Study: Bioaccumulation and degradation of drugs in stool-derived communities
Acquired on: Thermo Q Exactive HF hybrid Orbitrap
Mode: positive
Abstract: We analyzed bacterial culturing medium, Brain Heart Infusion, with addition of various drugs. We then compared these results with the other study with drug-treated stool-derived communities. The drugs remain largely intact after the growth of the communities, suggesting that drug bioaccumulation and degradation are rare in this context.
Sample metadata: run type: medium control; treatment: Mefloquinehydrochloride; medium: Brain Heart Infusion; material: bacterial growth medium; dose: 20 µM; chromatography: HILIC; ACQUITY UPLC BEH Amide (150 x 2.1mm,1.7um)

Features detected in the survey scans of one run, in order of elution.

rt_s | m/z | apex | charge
59 | 265.0006 | 9.8e5 | -
59 | 163.0866 | 7.1e5 | -
59 | 265.1180 | 6.1e5 | -
59 | 60.5368 | 6.0e5 | -
59 | 133.0318 | 5.9e5 | -
59 | 151.0424 | 5.8e5 | -
59 | 470.1697 | 4.5e5 | -
59 | 399.0681 | 3.6e5 | -
59 | 369.1655 | 3.2e5 | -
59 | 190.1074 | 2.0e6 | -
59 | 287.2078 | 9.5e5 | -
59 | 205.0642 | 7.7e5 | -
59 | 505.2750 | 7.1e5 | -
59 | 413.2658 | 6.0e5 | -
59 | 271.1655 | 5.1e5 | -
60 | 200.0918 | 8.4e5 | -
60 | 371.0535 | 7.6e5 | -
60 | 233.0591 | 6.1e5 | -
60 | 413.1119 | 5.7e5 | -
60 | 60.5378 | 4.3e5 | -
60 | 267.1339 | 4.2e5 | -
60 | 100.0396 | 4.0e5 | -
60 | 356.2181 | 3.4e6 | 1
60 | 129.1024 | 1.9e6 | -
60 | 154.9903 | 1.9e6 | -
60 | 224.1182 | 1.1e6 | -
60 | 231.9902 | 1.1e6 | -
60 | 300.1918 | 9.4e5 | -
60 | 157.0972 | 9.3e5 | -
60 | 352.1841 | 9.2e5 | -
60 | 291.9936 | 7.9e5 | -
60 | 269.1496 | 7.0e5 | -
60 | 107.0606 | 4.7e5 | -
60 | 144.1383 | 4.5e5 | -
60 | 250.9672 | 4.3e5 | -
60 | 164.0740 | 3.8e5 | -
60 | 178.1227 | 3.7e5 | -
60 | 378.2010 | 3.5e5 | -
61 | 81.0174 | 4.4e6 | -
61 | 213.9797 | 3.5e6 | -
61 | 169.0794 | 2.6e6 | -
61 | 357.0379 | 2.1e6 | 1
61 | 398.0644 | 1.7e6 | -
61 | 257.1496 | 1.6e6 | 1
61 | 433.2423 | 1.3e6 | 1
61 | 386.0648 | 1.1e6 | 1
61 | 265.1911 | 1.0e6 | 1
61 | 259.1076 | 9.8e5 | -
61 | 164.1363 | 8.5e5 | -
61 | 441.2710 | 7.0e5 | -
61 | 456.3183 | 6.7e5 | -
61 | 144.0655 | 5.3e5 | -
61 | 228.1233 | 5.3e5 | -
61 | 79.0342 | 4.8e5 | -
61 | 268.1180 | 4.1e5 | -
61 | 553.2249 | 3.8e5 | -
61 | 373.2449 | 3.7e5 | -
61 | 790.3796 | 8.0e5 | -
61 | 345.1656 | 7.2e5 | -
61 | 345.0385 | 5.8e5 | -
61 | 173.0921 | 5.5e5 | -
61 | 253.0111 | 5.3e5 | -
61 | 362.1925 | 3.5e5 | -
62 | 298.1162 | 9.0e5 | -
62 | 212.1281 | 6.8e5 | -
62 | 174.0761 | 6.4e5 | -
62 | 274.1762 | 4.8e5 | -
62 | 236.1008 | 3.8e5 | -
62 | 654.2511 | 1.2e6 | 1
62 | 228.0867 | 5.4e5 | -
62 | 273.0168 | 5.2e5 | -
62 | 188.0918 | 4.4e5 | -
62 | 390.2023 | 4.1e5 | -
62 | 154.0499 | 4.0e5 | -
62 | 299.1601 | 3.7e5 | -
62 | 215.1391 | 3.2e6 | -
62 | 197.0923 | 2.5e6 | 1
62 | 146.1176 | 2.0e6 | -
62 | 140.0706 | 1.9e6 | -
62 | 245.1496 | 1.7e6 | -
62 | 277.1183 | 1.3e6 | 1
62 | 184.0968 | 1.0e6 | -
62 | 103.1314 | 7.8e5 | -
62 | 289.1756 | 6.8e5 | -
62 | 465.1065 | 5.8e5 | -
62 | 217.1183 | 5.6e5 | -
62 | 243.1129 | 4.5e5 | -
62 | 223.1077 | 4.4e5 | -
63 | 709.3222 | 5.6e5 | -
63 | 205.0972 | 4.4e5 | -
63 | 283.1290 | 4.3e5 | -
63 | 240.1343 | 3.7e5 | -
63 | 81.0174 | 4.0e6 | -
63 | 128.1071 | 9.8e5 | -
63 | 139.0502 | 9.1e5 | -
63 | 379.0789 | 7.1e5 | -
63 | 379.1769 | 4.5e5 | -
63 | 609.2507 | 4.4e5 | 1
63 | 79.0351 | 3.9e5 | -
63 | 522.1646 | 3.6e5 | -
